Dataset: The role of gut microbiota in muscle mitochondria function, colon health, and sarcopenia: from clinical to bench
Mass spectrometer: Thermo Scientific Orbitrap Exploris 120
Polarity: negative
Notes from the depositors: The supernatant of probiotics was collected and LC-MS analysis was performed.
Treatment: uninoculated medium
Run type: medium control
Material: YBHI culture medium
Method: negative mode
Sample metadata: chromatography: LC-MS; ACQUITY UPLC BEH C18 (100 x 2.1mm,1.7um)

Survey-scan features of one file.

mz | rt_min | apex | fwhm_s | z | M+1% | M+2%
523.3 | 3.88 | 2.0e6 | 3 | - | - | -
457.2 | 3.88 | 1.8e6 | 6 | 1 | 20 | -
229.0 | 3.88 | 1.8e6 | 3 | - | - | -
318.1 | 3.88 | 1.5e6 | 5 | - | - | -
792.3 | 3.88 | 8.4e5 | 3 | 1 | 35 | -
765.3 | 3.88 | 7.3e5 | 4 | - | - | -
797.3 | 3.88 | 7.0e5 | 3 | 1 | 32 | -
502.7 | 3.88 | 4.5e5 | 3 | - | - | -
625.3 | 3.88 | 3.8e5 | 3 | - | - | -
244.2 | 3.89 | 2.9e6 | 3 | - | - | -
587.3 | 3.89 | 1.1e6 | 7 | - | - | -
383.7 | 3.89 | 8.3e5 | 3 | - | - | -
825.4 | 3.89 | 8.3e5 | 3 | - | - | -
185.1 | 3.89 | 7.7e5 | 3 | - | - | -
395.7 | 3.89 | 7.3e5 | 4 | - | - | -
586.2 | 3.89 | 7.2e5 | 3 | - | - | -
293.1 | 3.89 | 7.2e5 | 4 | - | - | -
203.1 | 3.89 | 6.1e5 | 3 | - | - | -
768.3 | 3.89 | 5.6e5 | 4 | 1 | 43 | -
547.2 | 3.89 | 2.9e5 | 8 | - | - | -
384.1 | 3.90 | 2.8e6 | 3 | - | - | -
620.2 | 3.90 | 2.1e6 | 3 | - | - | -
559.2 | 3.90 | 1.9e6 | 3 | - | - | -
589.2 | 3.90 | 1.8e6 | 3 | - | - | -
628.3 | 3.90 | 1.5e6 | 11 | - | - | -
743.2 | 3.90 | 1.3e6 | 3 | - | - | -
389.1 | 3.90 | 1.3e6 | 7 | - | - | -
71.0 | 3.90 | 1.3e6 | 9 | - | - | -
483.1 | 3.90 | 1.2e6 | 3 | - | - | -
290.1 | 3.90 | 1.1e6 | 3 | - | - | -
224.1 | 3.90 | 1.1e6 | 3 | - | - | -
157.1 | 3.90 | 8.0e5 | 4 | - | - | -
570.2 | 3.90 | 6.5e5 | 4 | - | - | -
735.8 | 3.90 | 5.5e5 | 3 | - | - | -
287.1 | 3.90 | 5.2e5 | 7 | - | - | -
865.4 | 3.90 | 5.1e5 | 3 | - | - | -
347.7 | 3.90 | 4.4e5 | 3 | - | - | -
841.4 | 3.90 | 3.2e5 | 8 | - | - | -
265.6 | 3.90 | 2.8e5 | 3 | - | - | -
573.2 | 3.90 | 2.4e5 | 3 | - | - | -
100.0 | 3.90 | 2.0e5 | 6 | - | - | -
100.3 | 3.90 | 2.0e5 | 4 | - | - | -
105.0 | 3.90 | 1.6e5 | 6 | - | - | -
663.3 | 3.92 | 2.8e6 | 3 | 1 | 31 | 17
460.2 | 3.92 | 2.2e6 | 3 | - | - | -
408.1 | 3.92 | 1.1e6 | 3 | - | - | -
279.6 | 3.92 | 7.5e5 | 4 | - | - | -
967.5 | 3.92 | 4.9e5 | 4 | 1 | 65 | -
465.2 | 3.92 | 4.9e5 | 3 | - | - | -
655.3 | 3.92 | 4.3e5 | 3 | - | - | -
736.3 | 3.92 | 3.6e5 | 4 | - | - | -
749.3 | 3.92 | 2.7e5 | 5 | - | - | -
802.4 | 3.92 | 1.8e5 | 3 | - | - | -
299.1 | 3.92 | 1.8e5 | 3 | - | - | -
694.3 | 3.92 | 1.8e5 | 3 | - | - | -
381.2 | 3.92 | 1.7e5 | 6 | - | - | -
639.2 | 3.92 | 1.5e5 | 3 | - | - | -
646.3 | 3.93 | 2.6e6 | 4 | 1 | 27 | -
407.2 | 3.93 | 1.7e6 | 3 | - | - | -
373.2 | 3.93 | 1.6e6 | 9 | - | - | -
663.8 | 3.93 | 1.6e6 | 3 | 1 | 30 | 10
452.2 | 3.93 | 1.4e6 | 3 | - | - | -
336.0 | 3.93 | 9.2e5 | 3 | - | - | -
968.0 | 3.93 | 5.9e5 | 4 | - | - | -
905.4 | 3.93 | 4.4e5 | 3 | 1 | 57 | -
118.1 | 3.93 | 3.2e5 | 9 | - | - | -
575.2 | 3.93 | 2.7e5 | 4 | - | - | -
300.1 | 3.93 | 2.3e5 | 5 | - | - | -
535.2 | 3.93 | 1.4e5 | 4 | - | - | -
433.2 | 3.94 | 2.1e6 | 3 | - | - | -
866.4 | 3.94 | 1.9e6 | 4 | 1 | 42 | 13
382.1 | 3.94 | 1.5e6 | 3 | - | - | -
545.2 | 3.94 | 1.5e6 | 3 | - | - | -
304.5 | 3.94 | 1.4e6 | 3 | - | - | -
322.6 | 3.94 | 1.3e6 | 3 | - | - | -
363.2 | 3.94 | 1.3e6 | 3 | 1 | 36 | -
727.3 | 3.94 | 1.2e6 | 3 | 1 | 31 | -
249.1 | 3.94 | 9.6e5 | 3 | - | - | -
344.1 | 3.94 | 9.6e5 | 3 | - | - | -
610.0 | 3.94 | 8.5e5 | 3 | - | - | -
452.7 | 3.94 | 7.4e5 | 3 | - | - | -
728.8 | 3.94 | 5.9e5 | 4 | 1 | 26 | -
558.2 | 3.94 | 5.9e5 | 4 | - | - | -
729.3 | 3.94 | 5.4e5 | 3 | - | - | -
363.7 | 3.94 | 5.3e5 | 2 | - | - | -
450.1 | 3.94 | 3.9e5 | 3 | - | - | -
291.6 | 3.94 | 3.6e5 | 3 | - | - | -
740.4 | 3.94 | 2.5e5 | 3 | - | - | -
448.2 | 3.94 | 2.0e5 | 3 | - | - | -
414.2 | 3.94 | 1.4e5 | 5 | - | - | -
720.3 | 3.95 | 2.8e6 | 4 | 1 | 31 | -
720.8 | 3.95 | 2.3e6 | 3 | 1 | 16 | -
431.1 | 3.95 | 1.3e6 | 4 | - | - | -
469.1 | 3.95 | 8.2e5 | 3 | - | - | -
317.1 | 3.95 | 6.4e5 | 4 | - | - | -
296.6 | 3.95 | 5.8e5 | 3 | - | - | -
343.7 | 3.95 | 5.6e5 | 7 | - | - | -
375.1 | 3.95 | 5.3e5 | 3 | - | - | -
479.9 | 3.95 | 3.6e5 | 4 | - | - | -
359.7 | 3.95 | 3.2e5 | 3 | - | - | -
482.2 | 3.95 | 3.0e5 | 3 | - | - | -
469.2 | 3.95 | 2.9e5 | 3 | - | - | -
480.2 | 3.95 | 2.7e5 | 3 | - | - | -
913.5 | 3.95 | 1.7e5 | 4 | - | - | -
324.5 | 3.96 | 1.8e6 | 4 | - | - | -
393.2 | 3.96 | 1.1e6 | 3 | - | - | -
1134.7 | 3.96 | 8.7e5 | 3 | 1 | 68 | 25
602.2 | 3.96 | 8.4e5 | 3 | 1 | 22 | -
188.0 | 3.96 | 5.8e5 | 3 | - | - | -
515.2 | 3.96 | 4.1e5 | 4 | - | - | -
340.1 | 3.96 | 2.2e5 | 3 | - | - | -
205.0 | 3.96 | 1.5e5 | 7 | - | - | -
223.0 | 3.97 | 1.8e6 | 3 | - | - | -
385.1 | 3.97 | 1.2e6 | 3 | - | - | -
189.1 | 3.97 | 9.3e5 | 3 | - | - | -
587.3 | 3.97 | 6.4e5 | 3 | - | - | -
438.6 | 3.97 | 6.2e5 | 3 | - | - | -
199.1 | 3.97 | 5.8e5 | 3 | - | - | -
546.2 | 3.97 | 4.5e5 | 7 | - | - | -
513.2 | 3.97 | 4.0e5 | 5 | - | - | -
325.0 | 3.97 | 3.7e5 | 5 | - | - | -
314.6 | 3.97 | 3.5e5 | 3 | - | - | -
420.7 | 3.97 | 3.1e5 | 5 | - | - | -
310.1 | 3.97 | 3.1e5 | 4 | - | - | -
549.3 | 3.97 | 2.7e5 | 5 | - | - | -
200.1 | 3.97 | 2.6e5 | 5 | - | - | -
461.7 | 3.97 | 2.3e5 | 7 | - | - | -
395.2 | 3.97 | 1.8e5 | 4 | - | - | -
473.2 | 3.98 | 2.5e6 | 9 | - | - | -
688.3 | 3.98 | 2.3e6 | 5 | 1 | 34 | -
611.2 | 3.98 | 1.8e6 | 3 | - | - | -
331.2 | 3.98 | 7.0e5 | 7 | - | - | -
255.2 | 3.98 | 5.5e5 | 14 | - | - | -
702.3 | 3.98 | 5.3e5 | 5 | 1 | 45 | -
327.0 | 3.98 | 5.3e5 | 3 | - | - | -
584.2 | 3.98 | 4.8e5 | 5 | - | - | -
350.7 | 3.98 | 3.9e5 | 5 | - | - | -
658.3 | 3.98 | 3.6e5 | 3 | - | - | -
571.2 | 3.98 | 3.0e5 | 13 | - | - | -
908.4 | 3.98 | 2.2e5 | 5 | 1 | 50 | -
633.3 | 3.98 | 2.0e5 | 3 | - | - | -
366.6 | 3.98 | 1.9e5 | 4 | - | - | -
629.3 | 3.99 | 1.7e6 | 3 | 1 | 30 | -
293.6 | 3.99 | 1.5e6 | 3 | - | - | -
372.1 | 3.99 | 1.2e6 | 3 | - | - | -
530.2 | 3.99 | 1.1e6 | 8 | - | - | -
503.2 | 3.99 | 1.0e6 | 3 | - | - | -
296.0 | 3.99 | 9.1e5 | 3 | - | - | -
283.1 | 3.99 | 8.2e5 | 4 | 1 | 9 | -
427.2 | 3.99 | 6.4e5 | 3 | - | - | -
627.3 | 3.99 | 5.9e5 | 3 | - | - | -
297.1 | 3.99 | 5.7e5 | 3 | - | - | -
329.1 | 3.99 | 5.0e5 | 3 | - | - | -
733.3 | 3.99 | 5.0e5 | 5 | 1 | 32 | -
366.1 | 3.99 | 4.7e5 | 4 | 1 | 19 | -
521.2 | 3.99 | 4.6e5 | 6 | - | - | -
262.1 | 3.99 | 4.4e5 | 5 | - | - | -
294.1 | 3.99 | 3.4e5 | 3 | - | - | -
427.7 | 3.99 | 3.2e5 | 4 | - | - | -
650.1 | 3.99 | 3.0e5 | 5 | - | - | -
712.3 | 3.99 | 2.4e5 | 5 | - | - | -
683.3 | 3.99 | 1.9e5 | 3 | - | - | -
624.3 | 3.99 | 1.7e5 | 5 | - | - | -
441.7 | 3.99 | 1.6e5 | 7 | - | - | -
328.6 | 3.99 | 1.6e5 | 4 | - | - | -
193.0 | 4.00 | 1.3e6 | 9 | - | - | -
609.3 | 4.00 | 7.2e5 | 5 | - | - | -
301.2 | 4.00 | 5.1e5 | 7 | - | - | -
620.2 | 4.00 | 4.8e5 | 3 | 1 | 29 | -
682.8 | 4.00 | 3.1e5 | 3 | 1 | 35 | -
447.1 | 4.00 | 2.4e5 | 3 | - | - | -
406.7 | 4.00 | 1.5e5 | 3 | - | - | -
351.7 | 4.01 | 1.8e6 | 3 | - | - | -
663.2 | 4.01 | 1.1e6 | 3 | 1 | 36 | -
327.2 | 4.01 | 9.4e5 | 3 | 1 | 12 | -
352.2 | 4.01 | 7.2e5 | 3 | - | - | -
766.3 | 4.01 | 7.1e5 | 5 | 1 | 39 | -
272.1 | 4.01 | 7.0e5 | 3 | - | - | -
766.8 | 4.01 | 6.2e5 | 5 | - | - | -
674.3 | 4.01 | 5.4e5 | 3 | 1 | 25 | 18
395.2 | 4.01 | 5.3e5 | 3 | 1 | 26 | -
406.2 | 4.01 | 5.3e5 | 3 | - | - | -
371.1 | 4.01 | 4.5e5 | 7 | - | - | -
270.1 | 4.01 | 4.4e5 | 3 | - | - | -
645.3 | 4.01 | 4.4e5 | 3 | - | - | -
755.4 | 4.01 | 4.2e5 | 4 | - | - | -
243.6 | 4.01 | 4.2e5 | 3 | - | - | -
336.6 | 4.01 | 3.9e5 | 3 | - | - | -
269.1 | 4.01 | 3.2e5 | 3 | - | - | -
605.2 | 4.01 | 3.2e5 | 3 | - | - | -
494.2 | 4.01 | 2.9e5 | 15 | - | - | -
738.3 | 4.01 | 2.5e5 | 5 | 1 | 37 | -
211.0 | 4.01 | 1.8e5 | 5 | - | - | -
440.2 | 4.01 | 1.5e5 | 3 | - | - | -
426.7 | 4.03 | 2.1e6 | 3 | - | - | -
613.3 | 4.03 | 1.6e6 | 4 | 1 | 37 | 19
854.4 | 4.03 | 1.3e6 | 3 | 1 | 57 | 13
459.2 | 4.03 | 1.2e6 | 7 | - | - | -
517.2 | 4.03 | 8.4e5 | 5 | 1 | 22 | -
345.1 | 4.03 | 7.6e5 | 5 | - | - | -
